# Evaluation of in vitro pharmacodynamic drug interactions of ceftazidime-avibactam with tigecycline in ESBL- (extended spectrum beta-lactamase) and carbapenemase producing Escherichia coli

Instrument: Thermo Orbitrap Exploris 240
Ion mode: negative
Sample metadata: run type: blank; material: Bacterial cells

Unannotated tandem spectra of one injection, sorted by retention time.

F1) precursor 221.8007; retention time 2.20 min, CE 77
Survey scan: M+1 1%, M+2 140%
tall: [123.9022]
short: [221.8009]

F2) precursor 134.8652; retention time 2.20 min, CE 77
tall: [134.8656]
short: [134.8935 / 134.9080]

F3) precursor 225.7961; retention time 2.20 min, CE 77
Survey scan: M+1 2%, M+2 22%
tall: [125.9000]
medium: [123.9024 / 127.8975 / 225.7955]

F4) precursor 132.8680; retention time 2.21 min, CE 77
tall: [132.8681]
short: [65.0146]

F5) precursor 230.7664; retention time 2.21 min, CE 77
tall: [132.8681]

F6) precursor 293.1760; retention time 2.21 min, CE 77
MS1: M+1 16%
tall: [221.1550 / 236.1054]
medium: [194.9738 / 220.1473 / 274.8824]
short: [71.0139 / 106.0414 / 123.9027]

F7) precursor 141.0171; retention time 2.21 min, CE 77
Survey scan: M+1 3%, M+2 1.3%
tall: [59.0139]

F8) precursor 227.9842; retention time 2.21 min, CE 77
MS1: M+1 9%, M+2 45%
tall: [106.0413]
medium: [125.9000 / 127.8978]
short: [71.9545 / 86.1066 / 183.9947 / 187.8182]

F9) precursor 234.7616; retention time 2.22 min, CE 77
tall: [134.8655]
medium: [132.8680 / 136.8630]
short: [234.7615]

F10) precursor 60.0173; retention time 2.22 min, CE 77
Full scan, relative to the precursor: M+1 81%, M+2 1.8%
tall: [60.0173]
short: [59.9855]

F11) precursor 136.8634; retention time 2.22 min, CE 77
tall: [136.8630]
short: [41.9246 / 59.0141 / 92.9771 / 127.1303]

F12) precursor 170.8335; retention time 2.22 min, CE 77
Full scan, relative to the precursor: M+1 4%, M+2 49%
tall: [170.8332]
short: [98.1065]

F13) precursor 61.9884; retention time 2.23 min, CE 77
tall: [61.9885]
short: [45.9935]

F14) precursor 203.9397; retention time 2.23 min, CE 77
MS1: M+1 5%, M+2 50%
tall: [106.0412]
short: [203.9394]

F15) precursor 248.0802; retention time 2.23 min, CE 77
tall: [123.9024 / 125.9001]
medium: [184.0021 / 248.0811]
short: [79.9574 / 103.9571 / 105.9557 / 147.9474 / 188.1954 / 203.8522]

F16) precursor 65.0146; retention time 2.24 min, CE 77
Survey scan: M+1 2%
tall: [65.0146]
short: [64.0068]

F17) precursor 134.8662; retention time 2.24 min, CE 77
tall: [134.8656]
short: [134.8379 / 134.8872 / 134.8921 / 134.9081]

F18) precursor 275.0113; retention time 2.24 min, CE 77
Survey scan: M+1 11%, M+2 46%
tall: [106.0412]
short: [65.0149]

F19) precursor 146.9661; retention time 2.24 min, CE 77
tall: [61.9884]
short: [45.9937 / 105.0460]

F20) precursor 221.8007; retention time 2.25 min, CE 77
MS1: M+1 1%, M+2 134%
tall: [123.9022]
short: [221.8007]

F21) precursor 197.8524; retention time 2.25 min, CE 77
tall: [61.9884]
short: [50.9353 / 93.0538 / 106.0416 / 107.0449]

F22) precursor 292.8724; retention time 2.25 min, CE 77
tall: [220.1469 / 221.1547 / 236.1056]
medium: [106.0408 / 194.9739 / 274.8814]
short: [57.0618 / 108.9629 / 123.9028 / 123.9989 / 183.9427]

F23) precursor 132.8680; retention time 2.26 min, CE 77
tall: [132.8681]
short: [65.0145]

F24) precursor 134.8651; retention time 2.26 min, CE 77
tall: [134.8656]
short: [134.8380 / 134.8923]

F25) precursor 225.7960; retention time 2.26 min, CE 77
tall: [125.9000]
medium: [123.9022 / 127.8975]
short: [225.7964]

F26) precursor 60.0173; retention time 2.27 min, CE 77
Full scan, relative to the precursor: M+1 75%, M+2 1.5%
tall: [60.0173]
short: [59.9855]

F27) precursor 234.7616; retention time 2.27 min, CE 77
tall: [134.8655]
medium: [132.8681 / 136.8630]
short: [234.7611]

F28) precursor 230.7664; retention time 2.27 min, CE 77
tall: [132.8680]
short: [230.7666]

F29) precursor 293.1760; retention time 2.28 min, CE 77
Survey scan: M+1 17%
tall: [220.1473 / 221.1550 / 236.1055]
short: [71.0139 / 96.9604 / 106.0416 / 192.1167 / 194.9745 / 218.0933 / 274.8808 / 293.1785]

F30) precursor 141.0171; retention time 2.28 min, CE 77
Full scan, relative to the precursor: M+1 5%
tall: [59.0139]

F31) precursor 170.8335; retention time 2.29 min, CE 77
tall: [170.8330]
medium: [144.0569]
short: [61.0200 / 128.9314]

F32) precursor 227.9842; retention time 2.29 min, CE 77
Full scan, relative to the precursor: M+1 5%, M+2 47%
tall: [106.0412]
medium: [125.9001 / 127.8976]
short: [183.9948]

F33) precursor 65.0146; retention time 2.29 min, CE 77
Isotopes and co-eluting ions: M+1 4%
tall: [65.0146]
short: [64.0068]

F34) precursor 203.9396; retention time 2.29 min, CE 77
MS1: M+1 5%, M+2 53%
tall: [106.0412]
short: [203.9393]

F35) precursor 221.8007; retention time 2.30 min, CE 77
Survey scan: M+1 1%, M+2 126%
tall: [123.9023]
short: [221.8007]

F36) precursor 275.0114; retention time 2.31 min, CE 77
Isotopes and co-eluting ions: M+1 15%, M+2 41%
tall: [106.0412]
short: [275.0128]

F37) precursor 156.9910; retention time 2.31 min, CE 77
tall: [59.0139 / 112.9226]
medium: [65.0147 / 130.0416]

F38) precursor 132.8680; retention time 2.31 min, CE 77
tall: [132.8681]
short: [65.0146]

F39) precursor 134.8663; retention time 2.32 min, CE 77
tall: [134.8656]
short: [134.8395 / 134.8433 / 134.8936 / 134.9079]

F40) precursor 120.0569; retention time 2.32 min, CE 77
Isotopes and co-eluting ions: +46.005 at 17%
tall: [120.0571]
medium: [44.8970 / 52.3818 / 61.9884 / 78.3932 / 89.6912 / 101.7287]
